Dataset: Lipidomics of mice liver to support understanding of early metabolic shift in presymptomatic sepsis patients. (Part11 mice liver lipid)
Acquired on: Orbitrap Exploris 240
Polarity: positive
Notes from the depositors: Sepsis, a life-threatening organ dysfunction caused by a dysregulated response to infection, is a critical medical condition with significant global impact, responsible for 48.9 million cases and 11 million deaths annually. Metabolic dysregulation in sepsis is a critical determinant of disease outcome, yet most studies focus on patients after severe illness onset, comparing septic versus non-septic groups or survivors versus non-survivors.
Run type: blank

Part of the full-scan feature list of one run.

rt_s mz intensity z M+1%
489 741.542 6.5e4 - -
489 876.533 6.4e4 - -
489 909.295 6.3e4 1 74
489 551.345 6.2e4 - -
490 837.565 1.4e5 - -
490 852.230 1.4e5 1 77
490 762.560 6.6e4 - -
490 695.021 6.4e4 2 115
490 643.150 6.3e4 - -
490 491.810 5.4e4 - -
490 771.733 5.4e4 - -
490 755.388 7.4e4 - -
490 730.534 7.2e4 - -
490 847.617 5.8e4 - -
491 791.570 6.9e4 - -
491 817.609 6.2e4 - -
491 319.284 6.0e4 - -
491 396.284 5.8e4 - -
491 789.078 5.3e4 - -
492 740.555 5.7e4 - -
493 796.583 7.1e4 - -
493 813.261 5.4e4 - -
497 777.234 6.1e4 - -
498 776.232 5.9e4 - -
504 798.592 6.2e4 - -
504 774.564 6.1e4 - -
513 596.169 5.5e4 1 52
525 711.566 1.4e5 1 41
547 759.568 8.0e4 - -
551 810.601 7.0e4 1 40
551 511.355 6.4e4 1 39
553 473.399 2.4e5 1 30
553 532.473 1.7e5 1 41
554 869.146 5.3e4 - -
558 1194.818 2.9e5 1 75
558 1215.747 2.2e5 1 88
559 1222.849 6.0e4 1 74
561 702.537 6.1e4 - -
572 896.186 6.2e4 1 56
574 674.290 1.2e5 1 41
583 482.493 5.9e4 1 39
587 741.958 5.9e4 - -
589 834.219 1.0e5 - -
590 894.187 1.9e5 - -
590 895.188 1.7e5 1 81
590 835.220 9.5e4 1 78
591 922.221 6.9e4 1 76
595 740.221 6.5e4 - -
597 749.548 5.4e4 - -
603 936.947 6.3e4 - -
608 772.567 7.3e4 - -
608 985.234 6.3e4 1 95
609 818.594 6.8e4 - -
609 984.236 5.8e4 - -
614 716.518 5.9e4 - -
617 1045.204 6.0e4 1 83
622 753.063 6.8e4 - -
623 224.956 6.5e4 - -
624 776.252 1.1e5 1 51
624 776.472 5.7e4 - -
624 745.547 5.3e4 - -
625 508.582 1.7e5 1 29
625 720.537 6.8e4 - -
625 701.860 6.0e4 - -
625 721.207 5.9e4 - -
626 668.618 9.5e4 - -
626 740.220 6.3e4 - -
626 951.457 5.5e4 - -
626 774.253 1.9e5 1 63
627 701.525 1.2e5 1 56
627 681.846 6.3e4 - -
627 608.386 6.2e4 - -
627 836.958 6.0e4 - -
628 607.457 8.7e4 - -
628 695.020 6.6e4 - -
628 434.854 5.7e4 - -
628 774.560 1.6e5 - -
628 864.250 1.1e5 - -
628 863.252 1.1e5 - -
628 864.525 7.5e4 - -
628 564.359 7.4e4 - -
628 811.104 6.9e4 - -
628 355.070 6.6e4 - -
628 779.246 5.9e4 - -
628 226.180 5.6e4 - -
628 603.452 5.4e4 - -
629 760.224 1.0e5 - -
629 609.380 9.9e4 - -
629 486.867 9.9e4 - -
629 718.530 8.5e4 - -
629 535.335 8.4e4 - -
629 372.102 8.1e4 - -
629 776.577 7.8e4 - -
629 548.838 7.0e4 - -
629 653.407 6.8e4 - -
629 513.418 5.5e4 - -
629 500.321 5.4e4 - -
630 1028.319 2.7e5 1 63
630 1041.331 1.0e5 - -
630 521.829 7.8e4 - -
630 366.866 6.8e4 - -
630 898.167 6.6e4 - -
630 791.587 5.9e4 - -
630 251.001 5.4e4 - -
630 862.250 1.2e5 - -
630 701.192 1.0e5 - -
630 628.194 9.2e4 - -
630 327.201 8.8e4 - -
630 810.603 8.5e4 - -
630 1019.217 7.8e4 - -
630 734.526 7.5e4 - -
630 702.214 7.5e4 - -
630 1024.621 6.9e4 - -
630 304.175 6.3e4 - -
631 203.086 2.2e5 - -
631 1054.352 2.0e5 - -
631 1056.351 1.8e5 1 71
631 720.874 1.2e5 - -
631 788.480 1.1e5 - -
631 759.566 1.0e5 - -
631 294.878 9.9e4 - -
631 709.555 8.4e4 - -
631 300.916 8.0e4 - -
631 227.451 7.8e4 - -
631 447.283 7.4e4 - -
631 291.253 5.9e4 - -
631 299.062 5.6e4 - -
632 707.497 3.1e5 - -
632 666.463 1.4e5 - -
632 226.891 1.4e5 - -
632 1030.318 1.3e5 - -
632 617.386 8.4e4 - -
632 805.493 7.5e4 - -
632 555.176 5.5e4 - -
632 1398.989 3.1e5 1 118
632 340.863 1.0e5 - -
632 875.650 6.8e4 - -
633 1055.352 1.8e5 - -
633 557.348 1.0e5 - -
633 992.738 9.4e4 - -
633 628.384 8.5e4 - -
633 999.358 8.3e4 - -
633 617.465 7.2e4 - -
633 721.507 2.1e5 - -
633 694.495 1.6e5 1 60
633 748.543 1.2e5 - -
633 463.131 9.5e4 - -
633 670.241 9.0e4 - -
633 356.849 8.1e4 - -
633 1370.959 7.9e4 - -
633 564.359 6.3e4 - -
633 688.520 6.0e4 - -
634 418.880 1.8e5 - -
634 334.915 9.7e4 - -
634 749.547 9.2e4 - -
634 701.859 7.2e4 - -
634 739.886 6.5e4 - -
634 817.609 5.9e4 - -
634 661.492 5.8e4 - -
635 781.581 1.1e5 - -
635 744.453 1.0e5 - -
635 665.497 9.3e4 2 73
635 535.335 7.2e4 - -
635 776.473 6.6e4 - -
635 926.687 6.2e4 - -
635 367.883 6.0e4 - -
635 362.886 5.9e4 - -
635 643.483 7.8e4 - -
635 642.479 7.8e4 - -
635 631.393 6.4e4 - -
635 724.038 5.9e4 - -
636 537.535 1.1e5 - -
637 214.918 2.5e5 - -
637 469.296 6.6e4 - -
639 610.625 7.6e4 - -
639 662.833 6.6e4 - -
643 985.235 7.4e4 1 70
647 839.624 5.9e4 - -
661 818.594 6.2e4 - -
663 777.575 5.3e4 - -
667 760.225 7.3e4 - -
685 834.219 1.4e5 1 78
687 837.219 5.9e4 1 40
689 238.099 6.0e4 - -
706 776.572 5.6e4 - -
719 731.535 5.5e4 - -
722 721.207 5.6e4 - -
737 687.203 8.1e4 - -
743 716.520 7.9e4 - -
762 908.238 5.7e4 1 78
770 702.320 1.1e5 - -
781 601.374 5.8e4 - -
784 986.236 8.2e4 - -
784 984.236 8.0e4 - -
784 510.524 7.4e4 - -
784 779.406 5.4e4 - -
784 753.563 8.7e4 - -
784 832.506 6.1e4 - -
784 834.824 5.9e4 - -
785 1039.022 1.1e5 - -
